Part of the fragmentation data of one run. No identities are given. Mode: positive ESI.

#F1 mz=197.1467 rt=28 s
{"mz": 113.032, "int": 7561}
{"mz": 137.905, "int": 4878}
{"mz": 152.928, "int": 7561}
{"mz": 152.938, "int": 4878}
{"mz": 155.075, "int": 4878}
{"mz": 155.082, "int": 9999}
{"mz": 197.148, "int": 7561}

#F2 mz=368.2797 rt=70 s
{"mz": 60.087, "int": 260}
{"mz": 74.094, "int": 260}
{"mz": 88.112, "int": 521}
{"mz": 189.166, "int": 260}
{"mz": 203.116, "int": 260}
{"mz": 224.058, "int": 260}
{"mz": 267.219, "int": 260}
{"mz": 324.036, "int": 521}
{"mz": 351.233, "int": 807}
{"mz": 368.275, "int": 6772}
{"mz": 368.281, "int": 9999}

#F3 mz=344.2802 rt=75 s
{"mz": 85.027, "int": 730}
{"mz": 327.016, "int": 1861}
{"mz": 327.072, "int": 2227}
{"mz": 327.077, "int": 2227}
{"mz": 327.197, "int": 1861}
{"mz": 327.202, "int": 2227}
{"mz": 344.282, "int": 9999}

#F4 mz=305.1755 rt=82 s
{"mz": 64.987, "int": 1639}
{"mz": 222.964, "int": 3278}
{"mz": 305.175, "int": 9999}

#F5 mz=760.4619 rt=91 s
{"mz": 654.833, "int": 1031}
{"mz": 698.762, "int": 1546}
{"mz": 716.774, "int": 1031}
{"mz": 743.440, "int": 1031}
{"mz": 760.456, "int": 9999}

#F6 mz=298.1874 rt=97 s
{"mz": 122.104, "int": 2815}
{"mz": 167.150, "int": 2815}
{"mz": 197.088, "int": 2815}
{"mz": 248.238, "int": 2815}
{"mz": 256.957, "int": 2815}
{"mz": 256.968, "int": 9999}
{"mz": 266.255, "int": 8590}
{"mz": 281.198, "int": 2815}

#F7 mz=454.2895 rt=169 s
{"mz": 59.058, "int": 490}
{"mz": 313.251, "int": 1520}
{"mz": 313.264, "int": 4018}
{"mz": 313.271, "int": 5488}
{"mz": 313.279, "int": 4509}
{"mz": 419.348, "int": 980}
{"mz": 454.284, "int": 6030}
{"mz": 454.290, "int": 9999}

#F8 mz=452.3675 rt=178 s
{"mz": 85.084, "int": 485}
{"mz": 97.098, "int": 485}
{"mz": 134.089, "int": 485}
{"mz": 151.093, "int": 485}
{"mz": 239.145, "int": 485}
{"mz": 264.129, "int": 485}
{"mz": 300.232, "int": 485}
{"mz": 368.203, "int": 485}
{"mz": 389.341, "int": 485}
{"mz": 394.207, "int": 485}
{"mz": 394.269, "int": 485}
{"mz": 411.173, "int": 485}
{"mz": 417.301, "int": 485}
{"mz": 452.366, "int": 9999}

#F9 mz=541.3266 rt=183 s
{"mz": 541.149, "int": 1378}
{"mz": 541.303, "int": 889}
{"mz": 541.320, "int": 4089}
{"mz": 541.329, "int": 6357}
{"mz": 541.336, "int": 9999}
{"mz": 541.343, "int": 3645}
{"mz": 541.356, "int": 1822}
{"mz": 541.382, "int": 889}
{"mz": 541.431, "int": 1378}
{"mz": 541.448, "int": 1822}
{"mz": 541.461, "int": 889}
{"mz": 541.484, "int": 889}
{"mz": 541.806, "int": 889}
{"mz": 541.826, "int": 1822}

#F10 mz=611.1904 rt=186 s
{"mz": 356.071, "int": 1020}
{"mz": 576.454, "int": 2092}
{"mz": 594.463, "int": 2092}
{"mz": 594.480, "int": 3621}
{"mz": 594.497, "int": 2092}
{"mz": 611.187, "int": 9999}
{"mz": 611.194, "int": 7853}

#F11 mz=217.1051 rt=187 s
{"mz": 55.055, "int": 490}
{"mz": 98.974, "int": 2500}
{"mz": 129.126, "int": 980}
{"mz": 158.011, "int": 6030}
{"mz": 158.017, "int": 4509}
{"mz": 175.984, "int": 980}
{"mz": 217.102, "int": 6518}
{"mz": 217.106, "int": 9999}

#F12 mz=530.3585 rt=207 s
{"mz": 60.062, "int": 746}
{"mz": 144.912, "int": 746}
{"mz": 410.161, "int": 746}
{"mz": 426.239, "int": 746}
{"mz": 443.189, "int": 746}
{"mz": 447.273, "int": 746}
{"mz": 470.115, "int": 746}
{"mz": 470.317, "int": 746}
{"mz": 470.786, "int": 746}
{"mz": 471.276, "int": 746}
{"mz": 486.831, "int": 746}
{"mz": 489.193, "int": 746}
{"mz": 530.359, "int": 9999}
{"mz": 530.366, "int": 7612}

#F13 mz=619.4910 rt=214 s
{"mz": 339.230, "int": 374}
{"mz": 392.998, "int": 374}
{"mz": 405.868, "int": 374}
{"mz": 489.859, "int": 374}
{"mz": 495.825, "int": 374}
{"mz": 527.798, "int": 374}
{"mz": 557.276, "int": 374}
{"mz": 559.115, "int": 374}
{"mz": 559.336, "int": 374}
{"mz": 619.485, "int": 9999}
{"mz": 619.496, "int": 5766}

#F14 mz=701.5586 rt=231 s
{"mz": 378.857, "int": 515}
{"mz": 639.750, "int": 515}
{"mz": 639.825, "int": 515}
{"mz": 641.116, "int": 515}
{"mz": 641.327, "int": 515}
{"mz": 641.452, "int": 515}
{"mz": 642.208, "int": 515}
{"mz": 657.845, "int": 515}
{"mz": 657.910, "int": 515}
{"mz": 701.552, "int": 4741}
{"mz": 701.559, "int": 7885}
{"mz": 701.567, "int": 9999}

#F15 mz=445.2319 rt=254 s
{"mz": 59.060, "int": 1991}
{"mz": 59.064, "int": 1991}
{"mz": 59.072, "int": 1505}
{"mz": 341.015, "int": 1505}
{"mz": 400.922, "int": 971}
{"mz": 429.076, "int": 1505}
{"mz": 445.229, "int": 9999}
{"mz": 445.235, "int": 7477}

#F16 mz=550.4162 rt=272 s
{"mz": 133.088, "int": 543}
{"mz": 541.894, "int": 2771}
{"mz": 550.413, "int": 8315}
{"mz": 550.423, "int": 9999}

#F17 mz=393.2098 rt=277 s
{"mz": 149.016, "int": 5542}
{"mz": 149.023, "int": 8908}
{"mz": 149.026, "int": 7717}
{"mz": 150.025, "int": 9999}
{"mz": 150.032, "int": 4454}
{"mz": 150.042, "int": 3369}
{"mz": 151.025, "int": 3369}
{"mz": 151.029, "int": 6627}
{"mz": 167.035, "int": 3369}
{"mz": 168.039, "int": 4454}
{"mz": 169.035, "int": 3369}
{"mz": 280.156, "int": 3369}
{"mz": 281.162, "int": 4454}
{"mz": 393.214, "int": 7717}

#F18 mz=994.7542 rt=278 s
{"mz": 268.794, "int": 441}
{"mz": 616.949, "int": 441}
{"mz": 625.474, "int": 441}
{"mz": 850.227, "int": 441}
{"mz": 862.939, "int": 441}
{"mz": 870.947, "int": 441}
{"mz": 872.695, "int": 441}
{"mz": 881.738, "int": 441}
{"mz": 882.774, "int": 441}
{"mz": 891.059, "int": 441}
{"mz": 903.732, "int": 441}
{"mz": 994.741, "int": 5507}
{"mz": 994.750, "int": 9999}
{"mz": 994.768, "int": 5903}

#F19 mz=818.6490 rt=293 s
{"mz": 540.770, "int": 481}
{"mz": 612.709, "int": 481}
{"mz": 713.131, "int": 481}
{"mz": 738.266, "int": 481}
{"mz": 756.532, "int": 481}
{"mz": 756.808, "int": 481}
{"mz": 756.921, "int": 481}
{"mz": 757.076, "int": 481}
{"mz": 758.687, "int": 481}
{"mz": 758.944, "int": 481}
{"mz": 766.471, "int": 481}
{"mz": 801.623, "int": 961}
{"mz": 818.646, "int": 9999}
{"mz": 818.658, "int": 8988}

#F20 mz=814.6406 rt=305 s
{"mz": 479.379, "int": 649}
{"mz": 752.863, "int": 1299}
{"mz": 814.635, "int": 9999}
{"mz": 814.647, "int": 9999}

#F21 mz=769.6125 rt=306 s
{"mz": 265.163, "int": 465}
{"mz": 728.609, "int": 930}
{"mz": 769.612, "int": 9999}
{"mz": 769.624, "int": 4279}

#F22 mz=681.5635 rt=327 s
{"mz": 672.971, "int": 1398}
{"mz": 673.470, "int": 1398}
{"mz": 681.561, "int": 9999}
{"mz": 681.568, "int": 7832}

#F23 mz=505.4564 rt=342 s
{"mz": 59.061, "int": 3039}
{"mz": 59.068, "int": 1961}
{"mz": 496.862, "int": 1961}
{"mz": 496.875, "int": 4019}
{"mz": 497.379, "int": 1961}
{"mz": 505.450, "int": 9021}
{"mz": 505.463, "int": 9999}

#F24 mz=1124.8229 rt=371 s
{"mz": 1064.826, "int": 513}
{"mz": 1093.888, "int": 256}
{"mz": 1094.509, "int": 256}
{"mz": 1094.692, "int": 256}
{"mz": 1094.818, "int": 256}
{"mz": 1094.930, "int": 256}
{"mz": 1107.778, "int": 256}
{"mz": 1114.833, "int": 256}
{"mz": 1115.225, "int": 256}
{"mz": 1121.320, "int": 256}
{"mz": 1124.814, "int": 9999}
{"mz": 1124.824, "int": 5795}
{"mz": 1124.838, "int": 3947}

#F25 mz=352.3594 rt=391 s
{"mz": 74.100, "int": 1598}
{"mz": 270.893, "int": 1031}
{"mz": 352.359, "int": 9999}
{"mz": 352.364, "int": 6855}

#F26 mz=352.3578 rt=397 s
{"mz": 59.062, "int": 244}
{"mz": 74.098, "int": 1000}
{"mz": 352.356, "int": 9999}

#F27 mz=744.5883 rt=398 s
{"mz": 59.063, "int": 535}
{"mz": 656.964, "int": 1069}
{"mz": 744.585, "int": 9999}
{"mz": 744.592, "int": 7753}

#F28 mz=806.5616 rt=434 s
{"mz": 185.081, "int": 481}
{"mz": 806.552, "int": 9570}
{"mz": 806.572, "int": 9999}

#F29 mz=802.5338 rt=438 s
{"mz": 778.533, "int": 665}
{"mz": 802.522, "int": 9999}
{"mz": 802.534, "int": 7738}
{"mz": 802.542, "int": 8437}

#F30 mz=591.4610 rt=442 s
{"mz": 59.062, "int": 574}
{"mz": 59.077, "int": 1149}
{"mz": 230.985, "int": 574}
{"mz": 302.152, "int": 574}
{"mz": 404.837, "int": 574}
{"mz": 424.737, "int": 574}
{"mz": 445.367, "int": 574}
{"mz": 469.905, "int": 574}
{"mz": 474.082, "int": 574}
{"mz": 485.156, "int": 574}
{"mz": 485.845, "int": 574}
{"mz": 485.978, "int": 574}
{"mz": 503.939, "int": 574}
{"mz": 591.460, "int": 9999}

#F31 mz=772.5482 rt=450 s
{"mz": 704.533, "int": 881}
{"mz": 728.789, "int": 881}
{"mz": 737.504, "int": 881}
{"mz": 772.543, "int": 9999}
{"mz": 772.559, "int": 4538}

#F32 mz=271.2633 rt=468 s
{"mz": 57.068, "int": 543}
{"mz": 103.079, "int": 1087}
{"mz": 159.143, "int": 1087}
{"mz": 271.262, "int": 9999}

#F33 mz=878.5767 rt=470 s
{"mz": 601.507, "int": 5842}
{"mz": 601.514, "int": 9187}
{"mz": 601.528, "int": 5493}
{"mz": 601.542, "int": 3275}
{"mz": 861.540, "int": 4013}
{"mz": 861.549, "int": 5807}
{"mz": 861.557, "int": 5069}
{"mz": 861.565, "int": 3978}
{"mz": 878.565, "int": 9999}
{"mz": 878.586, "int": 9680}

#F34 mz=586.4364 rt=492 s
{"mz": 59.062, "int": 282}
{"mz": 474.306, "int": 565}
{"mz": 530.373, "int": 565}
{"mz": 569.433, "int": 565}
{"mz": 584.621, "int": 565}
{"mz": 586.429, "int": 9999}
{"mz": 586.443, "int": 7626}

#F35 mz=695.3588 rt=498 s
{"mz": 59.060, "int": 1298}
{"mz": 570.539, "int": 1298}
{"mz": 570.570, "int": 1298}
{"mz": 695.360, "int": 9999}
{"mz": 695.367, "int": 9346}

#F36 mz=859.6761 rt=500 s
{"mz": 801.533, "int": 1030}
{"mz": 801.589, "int": 4018}
{"mz": 801.596, "int": 5146}
{"mz": 801.605, "int": 5146}
{"mz": 801.617, "int": 9706}
{"mz": 801.629, "int": 9213}
{"mz": 801.637, "int": 5048}
{"mz": 859.667, "int": 5488}
{"mz": 859.676, "int": 6518}
{"mz": 859.688, "int": 9999}

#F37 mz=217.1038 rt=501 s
{"mz": 98.974, "int": 1848}
{"mz": 158.006, "int": 1485}
{"mz": 158.013, "int": 4455}
{"mz": 175.988, "int": 724}
{"mz": 199.163, "int": 724}
{"mz": 217.100, "int": 4819}
{"mz": 217.104, "int": 9999}

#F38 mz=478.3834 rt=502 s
{"mz": 59.061, "int": 359}
{"mz": 88.112, "int": 2545}
{"mz": 88.115, "int": 5842}
{"mz": 88.119, "int": 2545}
{"mz": 376.230, "int": 359}
{"mz": 478.380, "int": 6666}
{"mz": 478.386, "int": 9999}

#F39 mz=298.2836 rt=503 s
{"mz": 248.238, "int": 2356}
{"mz": 248.242, "int": 3505}
{"mz": 256.964, "int": 1149}
{"mz": 266.237, "int": 1149}
{"mz": 266.253, "int": 3505}
{"mz": 266.262, "int": 3505}
{"mz": 267.206, "int": 575}
{"mz": 280.088, "int": 575}
{"mz": 280.201, "int": 575}
{"mz": 281.046, "int": 575}
{"mz": 298.286, "int": 9999}

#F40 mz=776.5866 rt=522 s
{"mz": 102.879, "int": 508}
{"mz": 184.073, "int": 1015}
{"mz": 776.582, "int": 9999}
{"mz": 776.589, "int": 7408}

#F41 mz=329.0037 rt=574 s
{"mz": 98.981, "int": 724}
{"mz": 174.988, "int": 2573}
{"mz": 174.994, "int": 4057}
{"mz": 176.987, "int": 2573}
{"mz": 250.992, "int": 1123}
{"mz": 250.997, "int": 2210}
{"mz": 251.006, "int": 1123}
{"mz": 252.988, "int": 1848}
{"mz": 252.995, "int": 1848}
{"mz": 253.000, "int": 2210}
{"mz": 329.004, "int": 9999}

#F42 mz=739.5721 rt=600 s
{"mz": 214.001, "int": 287}
{"mz": 556.493, "int": 287}
{"mz": 630.548, "int": 287}
{"mz": 680.474, "int": 287}
{"mz": 739.572, "int": 9999}
{"mz": 739.580, "int": 8163}

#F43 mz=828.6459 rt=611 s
{"mz": 721.492, "int": 1465}
{"mz": 721.519, "int": 3286}
{"mz": 769.566, "int": 1465}
{"mz": 770.558, "int": 1821}
{"mz": 770.570, "int": 3679}
{"mz": 770.585, "int": 9247}
{"mz": 770.593, "int": 5141}
{"mz": 770.601, "int": 9999}
{"mz": 770.609, "int": 7465}
{"mz": 770.625, "int": 3357}
{"mz": 828.635, "int": 7465}
{"mz": 828.644, "int": 6108}
{"mz": 828.656, "int": 7856}

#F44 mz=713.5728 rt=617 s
{"mz": 316.337, "int": 389}
{"mz": 570.539, "int": 778}
{"mz": 572.535, "int": 1206}
{"mz": 572.549, "int": 1595}
{"mz": 572.556, "int": 1206}
{"mz": 572.566, "int": 1595}
{"mz": 713.570, "int": 9999}
{"mz": 713.577, "int": 5175}

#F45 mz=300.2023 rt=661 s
{"mz": 87.047, "int": 515}
{"mz": 89.058, "int": 1031}
{"mz": 133.088, "int": 1031}
{"mz": 177.107, "int": 1031}
{"mz": 177.113, "int": 1598}
{"mz": 283.165, "int": 3144}
{"mz": 283.172, "int": 9999}
{"mz": 283.180, "int": 6855}
{"mz": 283.191, "int": 4226}
{"mz": 283.206, "int": 2113}
{"mz": 300.199, "int": 5771}
{"mz": 300.204, "int": 6337}

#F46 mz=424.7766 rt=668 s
{"mz": 59.064, "int": 467}
{"mz": 343.182, "int": 2383}
{"mz": 343.187, "int": 3830}
{"mz": 343.200, "int": 3318}
{"mz": 424.776, "int": 9999}

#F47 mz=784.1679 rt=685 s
{"mz": 184.071, "int": 9999}
{"mz": 760.615, "int": 9999}
{"mz": 762.604, "int": 5000}
{"mz": 782.123, "int": 5000}
{"mz": 782.561, "int": 5000}

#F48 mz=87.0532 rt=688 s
{"mz": 59.047, "int": 330}
{"mz": 59.053, "int": 660}
{"mz": 59.069, "int": 1023}
{"mz": 69.042, "int": 330}
{"mz": 69.072, "int": 330}
{"mz": 70.028, "int": 330}
{"mz": 70.034, "int": 330}
{"mz": 72.073, "int": 330}
{"mz": 87.056, "int": 9999}

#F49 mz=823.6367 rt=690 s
{"mz": 764.204, "int": 442}
{"mz": 765.498, "int": 442}
{"mz": 776.604, "int": 885}
{"mz": 823.627, "int": 5444}
{"mz": 823.639, "int": 9999}

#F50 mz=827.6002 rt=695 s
{"mz": 178.123, "int": 400}
{"mz": 628.517, "int": 800}
{"mz": 769.541, "int": 1240}
{"mz": 769.611, "int": 800}
{"mz": 810.617, "int": 800}
{"mz": 827.596, "int": 9999}
{"mz": 827.605, "int": 5400}

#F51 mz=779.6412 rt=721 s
{"mz": 721.575, "int": 9860}
{"mz": 721.586, "int": 9167}
{"mz": 721.598, "int": 9860}
{"mz": 779.636, "int": 9999}
{"mz": 779.648, "int": 7170}

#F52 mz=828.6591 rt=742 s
{"mz": 770.576, "int": 4671}
{"mz": 770.584, "int": 4711}
{"mz": 770.592, "int": 8637}
{"mz": 770.604, "int": 9422}
{"mz": 770.612, "int": 6033}
{"mz": 770.623, "int": 5125}
{"mz": 770.639, "int": 3843}
{"mz": 828.650, "int": 9134}
{"mz": 828.658, "int": 9999}

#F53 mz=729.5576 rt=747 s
{"mz": 93.916, "int": 332}
{"mz": 390.295, "int": 665}
{"mz": 729.556, "int": 4484}
{"mz": 729.563, "int": 9999}

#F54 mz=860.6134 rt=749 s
{"mz": 802.613, "int": 1230}
{"mz": 848.651, "int": 793}
{"mz": 860.604, "int": 5476}
{"mz": 860.613, "int": 9999}
{"mz": 860.621, "int": 9168}

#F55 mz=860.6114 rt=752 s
{"mz": 797.526, "int": 443}
{"mz": 800.497, "int": 443}
{"mz": 802.630, "int": 443}
{"mz": 860.600, "int": 9999}
{"mz": 860.609, "int": 7226}

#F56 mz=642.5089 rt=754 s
{"mz": 60.071, "int": 654}
{"mz": 337.266, "int": 654}
{"mz": 410.379, "int": 654}
{"mz": 467.045, "int": 654}
{"mz": 475.390, "int": 654}
{"mz": 494.974, "int": 654}
{"mz": 538.805, "int": 654}
{"mz": 538.880, "int": 654}
{"mz": 554.945, "int": 654}
{"mz": 590.755, "int": 654}
{"mz": 590.896, "int": 654}
{"mz": 608.898, "int": 654}
{"mz": 625.482, "int": 654}
{"mz": 642.508, "int": 9999}

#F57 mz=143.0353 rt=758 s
{"mz": 82.995, "int": 5081}
{"mz": 83.002, "int": 3277}
{"mz": 84.083, "int": 6718}
{"mz": 101.009, "int": 3277}
{"mz": 101.104, "int": 3277}
{"mz": 101.108, "int": 9999}
{"mz": 101.112, "int": 8358}
{"mz": 143.036, "int": 3277}

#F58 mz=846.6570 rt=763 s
{"mz": 786.624, "int": 2479}
{"mz": 788.574, "int": 2479}
{"mz": 788.594, "int": 3279}
{"mz": 788.602, "int": 5677}
{"mz": 788.614, "int": 7359}
{"mz": 788.622, "int": 4877}
{"mz": 788.630, "int": 6559}
{"mz": 788.642, "int": 4078}
{"mz": 846.653, "int": 9999}

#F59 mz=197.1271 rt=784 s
{"mz": 84.053, "int": 543}
{"mz": 90.063, "int": 543}
{"mz": 113.033, "int": 1087}
{"mz": 127.049, "int": 543}
{"mz": 155.075, "int": 2228}
{"mz": 155.093, "int": 1087}
{"mz": 182.121, "int": 543}
{"mz": 197.128, "int": 9999}

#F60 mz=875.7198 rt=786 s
{"mz": 788.590, "int": 6792}
{"mz": 788.605, "int": 8558}
{"mz": 788.613, "int": 9056}
{"mz": 788.625, "int": 8009}
{"mz": 788.645, "int": 2817}
{"mz": 817.646, "int": 2264}
{"mz": 875.720, "int": 9999}
{"mz": 875.729, "int": 7456}

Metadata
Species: Homo sapiens
Preparation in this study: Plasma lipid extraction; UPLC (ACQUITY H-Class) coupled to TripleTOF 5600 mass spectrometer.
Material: plasma
Data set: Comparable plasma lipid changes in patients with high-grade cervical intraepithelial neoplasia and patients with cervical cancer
